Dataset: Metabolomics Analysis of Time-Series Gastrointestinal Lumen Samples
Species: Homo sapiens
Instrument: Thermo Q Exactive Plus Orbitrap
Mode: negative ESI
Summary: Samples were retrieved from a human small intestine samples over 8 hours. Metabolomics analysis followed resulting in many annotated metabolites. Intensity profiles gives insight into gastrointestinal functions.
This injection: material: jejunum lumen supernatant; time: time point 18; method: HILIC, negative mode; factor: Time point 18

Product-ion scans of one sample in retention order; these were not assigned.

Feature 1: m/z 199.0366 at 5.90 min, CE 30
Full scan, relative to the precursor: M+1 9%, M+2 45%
164.8349	100.0
79.0038	92.4

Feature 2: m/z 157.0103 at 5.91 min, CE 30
89.0228	100.0
97.0027	30.5
114.0293	28.4

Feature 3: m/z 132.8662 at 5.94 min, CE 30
132.8662	100.0
72.9913	1.1
56.3884	1.0
63.8934	0.9

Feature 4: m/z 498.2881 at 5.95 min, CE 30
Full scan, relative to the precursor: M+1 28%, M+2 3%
498.2881	100.0
197.2961	11.1
55.3648	2.8
304.2061	2.1
190.3004	1.7
50.7350	1.5
84.5246	1.4
93.9698	1.4

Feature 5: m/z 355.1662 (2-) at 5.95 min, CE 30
267.1503	100.0
535.3069	89.0
113.0226	48.6
85.0280	26.6
536.3156	22.6
59.0122	16.9
267.6533	9.5
71.0123	7.2
335.1140	6.1
364.1992	5.5
165.6877	5.4
650.9581	5.2
87.4401	5.0
175.0244	5.0
93.4294	4.8
131.4004	4.3
52.3606	4.2
80.2783	4.2
61.7709	4.1

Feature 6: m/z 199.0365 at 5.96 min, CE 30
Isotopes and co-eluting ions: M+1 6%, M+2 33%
140.9623	100.0
127.8942	98.8
64.0683	92.1

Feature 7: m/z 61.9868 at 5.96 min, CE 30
61.9868	100.0

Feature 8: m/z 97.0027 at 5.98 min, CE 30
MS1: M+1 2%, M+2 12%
97.0028	100.0
78.9573	46.1
70.0411	23.0

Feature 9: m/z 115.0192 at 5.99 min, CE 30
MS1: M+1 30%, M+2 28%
115.0191	100.0
63.3820	12.7
81.7075	10.6
50.8432	10.3
54.3742	10.2
63.4591	10.0
69.8756	9.9
72.2560	9.0
72.8485	9.0

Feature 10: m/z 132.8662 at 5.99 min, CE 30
132.8662	100.0
127.0183	1.2
75.0071	1.2
57.6439	1.1

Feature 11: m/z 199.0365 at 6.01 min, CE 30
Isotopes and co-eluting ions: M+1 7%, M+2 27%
99.0712	100.0
117.0944	89.3
91.0193	81.8

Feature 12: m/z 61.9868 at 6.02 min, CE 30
61.9868	100.0

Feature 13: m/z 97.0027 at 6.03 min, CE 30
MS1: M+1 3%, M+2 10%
78.9573	100.0
97.0026	81.9
67.5240	36.5

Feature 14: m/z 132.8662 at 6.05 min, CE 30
132.8661	100.0
72.9913	1.2
61.9301	0.8

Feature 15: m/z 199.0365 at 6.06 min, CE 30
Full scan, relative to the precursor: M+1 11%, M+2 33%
65.4714	100.0
77.8607	95.5
63.8355	90.8
177.7761	89.8
60.3669	87.9
91.8593	82.3
94.4294	81.0

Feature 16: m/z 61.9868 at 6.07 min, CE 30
61.9868	100.0

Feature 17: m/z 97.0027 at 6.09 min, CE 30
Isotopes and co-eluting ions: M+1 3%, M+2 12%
78.9574	100.0
97.0028	64.7
50.1070	44.9

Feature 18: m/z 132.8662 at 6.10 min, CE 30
132.8661	100.0
125.0431	0.9

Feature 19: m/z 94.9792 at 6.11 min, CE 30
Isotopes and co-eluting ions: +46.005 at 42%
94.9791	100.0
79.9557	56.9
76.9684	15.2

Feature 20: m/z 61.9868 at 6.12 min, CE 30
61.9868	100.0

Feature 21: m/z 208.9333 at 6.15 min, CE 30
197.2173	100.0
197.1956	47.6
85.8731	17.2
202.9931	16.7

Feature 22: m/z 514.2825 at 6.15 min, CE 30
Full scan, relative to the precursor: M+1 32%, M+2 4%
514.2822	100.0
57.1418	3.2

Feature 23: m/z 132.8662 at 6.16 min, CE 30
132.8662	100.0
129.4909	1.0

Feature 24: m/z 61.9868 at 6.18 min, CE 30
61.9868	100.0

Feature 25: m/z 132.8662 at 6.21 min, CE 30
132.8662	100.0
54.8650	1.1
72.2412	1.1

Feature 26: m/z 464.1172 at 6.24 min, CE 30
74.0231	100.0
402.2998	9.8
116.0717	3.4
400.2832	2.0

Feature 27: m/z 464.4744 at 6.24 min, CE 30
74.0231	100.0
402.3001	9.0
116.0717	3.0
400.2814	2.0

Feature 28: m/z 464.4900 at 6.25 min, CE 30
74.0231	100.0
402.2999	8.6
116.0718	3.3
400.2849	2.2

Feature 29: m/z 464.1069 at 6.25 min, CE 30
74.0231	100.0
402.3009	8.7
116.0718	3.6
400.2867	2.2

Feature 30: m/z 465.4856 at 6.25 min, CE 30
74.0231	100.0
403.3033	9.9
75.0266	9.0
401.2855	3.2

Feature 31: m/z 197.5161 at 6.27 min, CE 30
167.6755	100.0
93.7361	86.7

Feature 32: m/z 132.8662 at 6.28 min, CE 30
132.8663	100.0
81.8708	3.1
84.3757	2.8
52.6460	2.7
108.0415	2.6
69.2812	2.5
76.3331	2.5
63.5373	2.3

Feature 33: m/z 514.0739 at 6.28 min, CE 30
197.2158	100.0

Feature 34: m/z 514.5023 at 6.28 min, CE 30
57.1417	100.0
57.1453	33.2

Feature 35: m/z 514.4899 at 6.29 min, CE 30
514.2823	100.0
514.4666	0.7
514.4256	0.6
514.1033	0.6
514.5096	0.5

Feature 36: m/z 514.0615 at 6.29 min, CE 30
514.2822	100.0
514.4655	0.7
514.1021	0.7
514.5121	0.6

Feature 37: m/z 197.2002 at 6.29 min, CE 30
183.8664	100.0
155.0754	73.4
134.1412	67.3
81.9148	64.9

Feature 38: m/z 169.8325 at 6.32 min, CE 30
134.8639	100.0
132.8661	31.2
169.8325	25.1

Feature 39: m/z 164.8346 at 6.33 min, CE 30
164.8347	100.0
121.0277	16.6
138.8406	2.9
140.1370	2.9
70.0062	2.8

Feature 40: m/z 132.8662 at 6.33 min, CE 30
132.8662	100.0
90.4890	1.2
61.4888	1.2
99.1141	1.2
